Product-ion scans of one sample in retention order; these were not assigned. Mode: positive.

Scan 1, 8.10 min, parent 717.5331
81.0713   0.05
83.0866   0.03
87.0448   0.06
89.0611   0.26
89.9508   0.03
95.0865   0.05
103.0764   0.10
109.1019   0.04
121.1022   0.03
122.9017   0.03
125.9843   0.03
126.8829   0.03
133.0875   0.20
184.0758   0.08
281.2472   0.96
282.2548   0.23
283.2672   0.04
309.2783   1.00
310.2820   0.23
372.1342   0.03
581.4392   0.04

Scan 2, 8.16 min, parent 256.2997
144.1746   0.14
145.1779   0.02
186.2217   0.01
233.8994   0.02
256.2995   1.00

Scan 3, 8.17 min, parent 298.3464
81.0703   0.01
83.0859   0.01
85.1018   0.01
95.0859   0.01
97.1015   0.01
102.1280   0.02
109.1013   0.01
123.0918   0.01
184.2057   0.01
186.2215   0.22
187.2248   0.03
214.2531   0.01
298.3464   1.00

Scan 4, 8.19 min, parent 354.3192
75.0272   0.09
77.0067   0.15
79.0223   0.28
83.0867   0.08
93.0380   0.37
95.0164   0.62
95.0869   0.09
97.1026   0.09
107.0532   0.07
111.1175   0.05
115.9656   0.09
116.9730   0.04
117.0732   0.36
121.0692   0.04
131.0887   0.37
135.0849   0.05
145.1060   0.04
173.0131   0.10
174.9922   0.18
177.0065   0.07
184.0752   0.08
189.0082   0.13
204.8924   0.10
214.8763   0.09
218.8683   0.15
276.8773   0.09
308.8995   1.00
309.9008   0.32
313.2916   0.17
326.9159   0.14
327.9149   0.05
331.3030   0.35
331.9148   0.19
332.3073   0.05
332.9205   0.05
349.1904   0.04

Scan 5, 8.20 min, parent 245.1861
83.0861   0.02
111.0444   0.03
114.0915   1.00
115.0949   0.07
117.9597   0.02
118.9673   0.04
124.0870   0.40
128.1437   0.03
155.0700   0.04
158.1174   0.22
198.2213   0.17
199.2249   0.06
212.8795   0.03
230.8902   0.04
235.8951   0.04
240.8744   0.03
245.1857   0.63

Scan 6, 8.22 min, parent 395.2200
116.9720   0.43
116.9846   0.28
118.9675   0.11
131.0002   0.24
143.0000   0.17
145.0157   0.26
157.0157   0.17
158.9950   0.33
167.0364   0.14
170.9949   0.16
173.0106   0.66
174.9899   0.87
175.0058   0.20
176.9854   0.23
177.0055   0.55
179.0007   0.15
181.0520   0.18
185.0106   0.21
187.0262   0.26
189.0055   1.00
191.0009   0.30
191.0210   0.24
195.0677   0.18
199.0262   0.18
203.0209   0.29
209.0830   0.18
213.0413   0.09
313.1670   0.26
331.1774   1.00
332.1802   0.28
333.1727   0.33
349.1880   0.77
350.1907   0.22
351.1835   0.32
367.1984   0.30
369.1938   0.10

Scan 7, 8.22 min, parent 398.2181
118.9676   0.51
118.9801   0.31
120.9667   0.14
132.9956   0.25
144.9973   0.23
147.0111   0.26
159.0132   0.14
160.9904   0.35
175.0085   0.63
176.0112   0.15
176.9878   0.98
177.0059   0.23
177.9908   0.16
178.9856   0.31
179.0036   0.52
181.0013   0.17
183.0503   0.14
187.0090   0.19
189.0245   0.22
191.0010   1.00
192.0035   0.24
193.0014   0.35
193.0193   0.22
201.0215   0.14
205.0167   0.30
211.0821   0.17
315.1624   0.17
333.1729   0.82
334.1755   0.45
335.1710   0.40
351.1836   0.73
352.1861   0.43
353.1892   0.42
369.1946   0.31
370.1991   0.15
371.1919   0.17

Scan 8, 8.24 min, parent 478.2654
81.9154   0.05
111.0454   0.07
130.1613   0.06
155.0701   0.91
156.0750   0.08
173.0827   0.20
200.2391   0.09
217.1086   0.09
242.2873   0.23
365.1828   0.12
389.1857   0.11
411.1711   0.32
433.2059   1.00
478.2690   0.13

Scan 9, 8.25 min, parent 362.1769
89.0608   0.02
149.0246   0.02
251.0502   0.06
319.1396   0.03
321.1558   0.06
339.1246   0.05
339.1619   1.00
340.1643   0.33
341.1681   0.03

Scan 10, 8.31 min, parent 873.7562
103.0758   0.03
200.2371   1.00
201.2406   0.14
270.3152   0.13
271.3182   0.03

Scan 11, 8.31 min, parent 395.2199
116.9734   0.37
116.9859   0.25
131.0001   0.22
143.0000   0.12
145.0155   0.19
157.0157   0.13
158.9950   0.29
167.0363   0.11
170.9950   0.16
173.0106   0.61
174.9922   0.74
175.0078   0.17
176.9880   0.18
177.0079   0.52
179.0034   0.14
181.0518   0.14
185.0106   0.19
187.0288   0.23
189.0055   0.82
191.0037   0.20
191.0237   0.23
195.0677   0.15
199.0262   0.17
203.0209   0.30
209.0865   0.19
213.0450   0.10
313.1671   0.24
315.1618   0.09
331.1773   1.00
332.1801   0.23
333.1729   0.31
349.1878   0.83
350.1907   0.22
351.1833   0.28
367.1981   0.32
369.1931   0.10

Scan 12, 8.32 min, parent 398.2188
118.9676   0.55
118.9814   0.30
121.9664   0.26
129.0562   0.16
132.9970   0.21
144.9973   0.25
147.0111   0.26
160.9903   0.35
162.9898   0.15
175.0084   0.66
176.9877   0.89
177.0057   0.26
177.9895   0.20
178.9854   0.35
179.0033   0.61
180.0056   0.16
181.0010   0.24
183.0497   0.16
189.0240   0.27
191.0008   1.00
192.0055   0.16
193.0010   0.44
193.0195   0.27
197.0665   0.20
201.0246   0.21
205.0164   0.31
211.0819   0.18
315.1682   0.21
333.1727   0.95
334.1761   0.59
335.1775   0.51
351.1834   0.87
352.1863   0.52
353.1823   0.44
369.1942   0.38
370.2024   0.20

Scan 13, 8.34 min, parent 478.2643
79.0560   0.05
95.0871   0.04
111.0453   0.09
129.0561   0.06
155.0701   1.00
156.0756   0.05
173.0703   0.05
173.0833   0.27
200.2390   0.09
217.1099   0.17
242.2876   0.06
253.0523   0.06
281.2715   0.05
343.2266   0.07
364.1785   0.07
365.1845   0.19
389.1837   0.17
411.1690   0.26
433.2054   0.75
434.2172   0.07

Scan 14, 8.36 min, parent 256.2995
89.0600   0.01
144.1745   0.15
145.1780   0.02
186.2216   0.01
233.8996   0.01
256.2993   1.00

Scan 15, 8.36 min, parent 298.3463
81.0703   0.01
83.0861   0.01
85.1017   0.01
95.0859   0.01
97.1015   0.01
102.1280   0.02
109.1014   0.01
123.0918   0.01
151.0860   0.01
184.2060   0.01
186.2214   0.23
187.2248   0.04
214.2525   0.01
257.2474   0.01
298.3463   1.00

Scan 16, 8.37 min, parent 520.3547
87.0930   0.25
88.0771   0.13
130.1599   0.05
155.0721   0.05
174.1297   0.04
174.2075   0.04
251.0467   0.37
252.0528   0.06
264.2686   0.26
289.2452   0.03
307.1088   0.56
308.1164   0.07
363.1296   0.07
363.1710   1.00
364.1742   0.27
374.9045   0.03
419.2343   0.40
420.2457   0.17
439.1270   0.05
457.8780   0.03
475.2939   0.21
476.3067   0.05
493.8411   0.04

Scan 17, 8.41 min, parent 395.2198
116.9721   0.41
116.9845   0.28
118.9689   0.11
131.0000   0.24
143.0002   0.15
145.0155   0.20
157.0157   0.13
158.9949   0.34
167.0364   0.17
170.9975   0.14
173.0106   0.63
174.9902   0.79
175.0075   0.16
176.9879   0.23
177.0079   0.54
179.0011   0.14
181.0520   0.17
185.0107   0.17
187.0287   0.26
189.0055   0.88
191.0036   0.25
191.0237   0.19
195.0680   0.15
199.0291   0.20
203.0210   0.32
209.0833   0.16
213.0415   0.11
313.1667   0.23
331.1772   1.00
332.1801   0.25
333.1722   0.34
349.1880   0.91
350.1901   0.24
351.1830   0.28
367.1984   0.39
369.1943   0.11

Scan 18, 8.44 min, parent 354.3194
75.0274   0.10
77.0065   0.10
79.0215   0.32
81.0016   0.05
83.0868   0.09
87.0452   0.04
93.0370   0.45
95.0162   0.76
95.0871   0.09
97.1025   0.09
103.0762   0.07
107.0537   0.09
109.1022   0.03
113.9650   0.03
115.9651   0.04
117.0731   0.36
121.0695   0.04
123.1180   0.04
131.0887   0.41
133.0871   0.03
135.0844   0.08
147.0847   0.07
149.1002   0.04
214.8758   0.08
218.8681   0.15
258.8643   0.04
276.8772   0.04
308.8996   1.00
309.9056   0.28
313.2915   0.24
314.2985   0.07
326.9150   0.10
331.3022   0.35
331.9155   0.14
332.3098   0.11
354.3238   0.08

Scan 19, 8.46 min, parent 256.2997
144.1745   0.14
145.1779   0.01
186.2213   0.01
233.8996   0.01
256.2994   1.00

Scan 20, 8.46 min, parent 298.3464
81.0704   0.01
83.0860   0.01
85.1016   0.01
95.0857   0.01
97.1015   0.01
102.1280   0.02
109.1013   0.01
123.0914   0.01
186.2214   0.20
187.2248   0.03
214.2530   0.01
298.3463   1.00

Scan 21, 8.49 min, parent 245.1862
111.0444   0.03
114.0915   1.00
115.0948   0.06
118.9677   0.04
124.0869   0.36
128.1432   0.03
155.0692   0.03
158.1174   0.21
198.2213   0.18
199.2249   0.06
212.8790   0.02
230.8897   0.04
235.8952   0.06
240.8737   0.04
245.1856   0.58

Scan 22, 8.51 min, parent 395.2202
89.0609   0.11
116.9720   0.32
116.9847   0.27
118.9689   0.11
131.0002   0.24
142.9999   0.13
145.0157   0.17
157.0179   0.11
158.9970   0.28
170.9948   0.14
173.0107   0.57
174.9902   0.74
175.0076   0.13
176.9880   0.19
177.0079   0.51
181.0516   0.18
185.0106   0.21
187.0288   0.27
189.0055   1.00
191.0038   0.20
191.0238   0.26
195.0704   0.16
199.0290   0.20
203.0212   0.33
209.0831   0.22
213.0455   0.10
217.0396   0.11
313.1678   0.20
331.1774   0.89
332.1795   0.24
333.1727   0.30
349.1877   0.88
350.1903   0.20
351.1830   0.26
367.1983   0.30
368.2029   0.13

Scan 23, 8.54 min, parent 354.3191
75.0267   0.15
77.0059   0.17
79.0215   0.37
81.0014   0.08
83.0866   0.05
87.0451   0.04
93.0380   0.50
95.0163   0.96
96.0163   0.07
96.9963   0.04
97.1022   0.08
103.0767   0.11
107.0537   0.10
111.1178   0.05
113.9650   0.14
115.9653   0.04
117.0731   0.55
121.0690   0.05
131.0886   0.42
135.0853   0.13
145.1055   0.04
147.0852   0.11
149.1008   0.04
184.0746   0.05
204.8907   0.04
214.8750   0.04
218.8714   0.13
308.8996   1.00
309.9007   0.20
313.2914   0.31
314.2993   0.04
326.9162   0.13
331.3024   0.43
331.9210   0.13
332.3118   0.11
332.9202   0.04

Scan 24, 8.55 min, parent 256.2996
144.1745   0.14
145.1779   0.02
186.2214   0.01
233.8996   0.01
256.2994   1.00

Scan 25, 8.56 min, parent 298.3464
81.0704   0.01
83.0860   0.01
85.1018   0.01
95.0859   0.01
102.1281   0.02
123.0917   0.01
184.2059   0.01
186.2215   0.23
187.2247   0.03
214.2522   0.01
298.3464   1.00

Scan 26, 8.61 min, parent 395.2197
89.0602   0.22
116.9720   0.45
116.9860   0.23
131.0001   0.26
143.0005   0.18
145.0155   0.24
157.0174   0.14
158.9971   0.29
170.9968   0.16
173.0105   0.76
174.9923   1.00
175.0076   0.22
176.9857   0.23
177.0053   0.55
179.0036   0.16
181.0521   0.19
185.0105   0.20
187.0291   0.26
189.0055   0.87
189.0211   0.13
190.0115   0.13
191.0031   0.30
191.0239   0.25
195.0674   0.18
199.0262   0.26
203.0210   0.34
209.0864   0.13
313.1660   0.26
331.1770   0.95
332.1803   0.24
333.1790   0.26
349.1882   0.93
350.1966   0.24
351.1830   0.34
367.1986   0.32
369.2018   0.14

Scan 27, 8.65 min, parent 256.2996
144.1745   0.14
145.1781   0.01
186.2216   0.01
233.8998   0.01
256.2994   1.00

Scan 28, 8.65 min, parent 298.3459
81.0703   0.01
83.0858   0.01
85.1016   0.01
95.0858   0.01
102.0917   0.01
102.1280   0.02
123.0918   0.01
184.2054   0.01
186.2213   0.22
187.2246   0.03
214.2525   0.01
298.3455   1.00

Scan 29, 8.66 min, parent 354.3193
75.0267   0.19
77.0065   0.14
79.0215   0.45
81.0016   0.09
81.0711   0.09
83.0868   0.10
85.1023   0.09
93.0380   0.67
95.0162   1.00
95.0867   0.10
96.0169   0.09
97.1026   0.10
107.0536   0.10
111.1181   0.10
113.9651   0.12
117.0731   0.58
121.0691   0.09
131.0887   0.56
131.9759   0.09
135.0833   0.16
145.1060   0.09
147.0853   0.09
149.1009   0.10
189.0064   0.05
204.8914   0.09
214.8770   0.10
218.8715   0.12
276.8765   0.07
308.8993   0.86
309.8999   0.25
313.2912   0.28
314.2989   0.05
326.9159   0.13
331.3020   0.44
331.9218   0.13
332.3108   0.11

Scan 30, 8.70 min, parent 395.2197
89.0610   0.18
116.9720   0.39
116.9847   0.23
131.0000   0.21
133.0874   0.12
143.0016   0.16
145.0156   0.27
157.0176   0.16
158.9951   0.31
167.0387   0.16
170.9971   0.13
173.0104   0.66
174.9901   0.88
175.0075   0.18
176.9855   0.20
177.0055   0.55
179.0034   0.14
181.0518   0.21
185.0111   0.24
187.0264   0.28
189.0056   1.00
191.0037   0.24
191.0237   0.29
195.0702   0.14
199.0293   0.21
203.0210   0.31
209.0861   0.18
313.1676   0.23
331.1772   0.92
332.1866   0.27
333.1743   0.29
349.1881   0.94
350.1907   0.23
351.1831   0.28
367.1987   0.39
369.2011   0.12

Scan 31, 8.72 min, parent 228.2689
116.1435   0.23
117.1468   0.02
144.1744   0.01
186.2217   0.01
228.2682   1.00

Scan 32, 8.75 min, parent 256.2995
144.1745   0.15
145.1780   0.02
186.2212   0.01
233.8993   0.01
256.2994   1.00

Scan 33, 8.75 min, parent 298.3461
85.1019   0.01
95.0859   0.01
97.1015   0.01
102.0916   0.01
102.1280   0.02
123.0918   0.01
184.2062   0.01
186.2214   0.24
187.2247   0.03
214.2529   0.01
298.3458   1.00

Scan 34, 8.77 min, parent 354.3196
75.0267   0.17
77.0067   0.14
79.0216   0.42
81.0016   0.07
81.0711   0.08
83.0869   0.09
93.0371   0.59
95.0163   1.00
95.0867   0.07
96.0164   0.04
97.1026   0.12
103.0765   0.04
107.0537   0.11
111.1180   0.04
113.9639   0.13
117.0731   0.56
121.0694   0.07
125.1336   0.04
131.0887   0.46
131.9758   0.08
135.0852   0.11
145.1060   0.08
147.0854   0.08
149.1010   0.09
214.8747   0.05
218.8713   0.10
276.8774   0.04
308.8994   0.69
309.9008   0.19
313.2916   0.27
314.2999   0.08
326.9166   0.10
331.3024   0.40
331.9223   0.11
332.3051   0.14
354.3217   0.03

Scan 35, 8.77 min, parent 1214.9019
81.0712   0.04
83.0866   0.03
89.0610   0.03
95.0859   0.04
103.0756   0.07
133.0872   0.03
255.1938   0.04
255.2314   1.00
256.2349   0.17
281.2477   0.05
283.2625   0.08
309.2285   0.03
309.2458   0.04
309.2781   0.71
310.2820   0.11

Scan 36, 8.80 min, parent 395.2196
89.0610   0.20
116.9720   0.45
116.9860   0.23
131.0019   0.21
143.0018   0.14
145.0156   0.23
157.0177   0.15
158.9947   0.28
167.0381   0.12
170.9963   0.11
173.0108   0.57
174.9923   0.78
175.0076   0.16
176.9878   0.21
177.0055   0.57
179.0030   0.14
181.0540   0.14
185.0132   0.17
187.0290   0.32
189.0056   1.00
191.0039   0.24
191.0241   0.25
195.0710   0.14
199.0293   0.22
203.0209   0.24
209.0866   0.20
217.0395   0.13
313.1675   0.27
331.1779   0.91
332.1801   0.25
333.1741   0.36
349.1882   0.90
350.1905   0.24
351.1835   0.31
367.1990   0.37
368.2089   0.14

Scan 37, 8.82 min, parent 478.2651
90.9777   0.08
97.0101   0.06
98.9854   0.07
111.0452   0.10
155.0703   1.00
173.0834   0.32
200.2388   0.10
217.1100   0.23
389.1875   0.08
433.2063   0.84

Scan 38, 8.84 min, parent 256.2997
144.1745   0.14
145.1781   0.02
186.2213   0.01
233.8994   0.01
256.2994   1.00

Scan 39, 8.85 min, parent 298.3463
102.1280   0.02
123.0916   0.01
186.2214   0.21
187.2249   0.04
214.2530   0.01
298.3461   1.00

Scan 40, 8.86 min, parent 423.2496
89.0611   0.19
116.9721   0.33
116.9845   0.25
131.0002   0.20
133.0876   0.17
143.0019   0.11
145.0177   0.20
157.0159   0.17
158.9948   0.28
167.0389   0.15
170.9976   0.12
173.0106   0.53
174.9901   0.76
176.9866   0.19
177.0055   0.52
179.0009   0.14
181.0519   0.21
185.0105   0.22
187.0292   0.23
189.0057   1.00
191.0037   0.26
191.0239   0.22
195.0678   0.20
199.0293   0.21
203.0242   0.34
213.0431   0.14
217.0397   0.12
341.1983   0.25
358.2115   0.16
359.2085   0.91
360.2111   0.29
361.2048   0.26
377.2197   0.71
378.2221   0.22
379.2157   0.21
395.2299   0.23

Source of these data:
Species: Homo sapiens
MS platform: Q Exactive
Preparation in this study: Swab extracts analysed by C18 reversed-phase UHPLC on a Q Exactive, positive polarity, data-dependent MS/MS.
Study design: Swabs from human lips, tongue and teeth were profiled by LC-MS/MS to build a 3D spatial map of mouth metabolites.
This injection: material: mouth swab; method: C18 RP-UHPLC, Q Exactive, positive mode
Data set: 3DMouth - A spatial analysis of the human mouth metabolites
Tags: Human, Swab, Mouth, Teeth
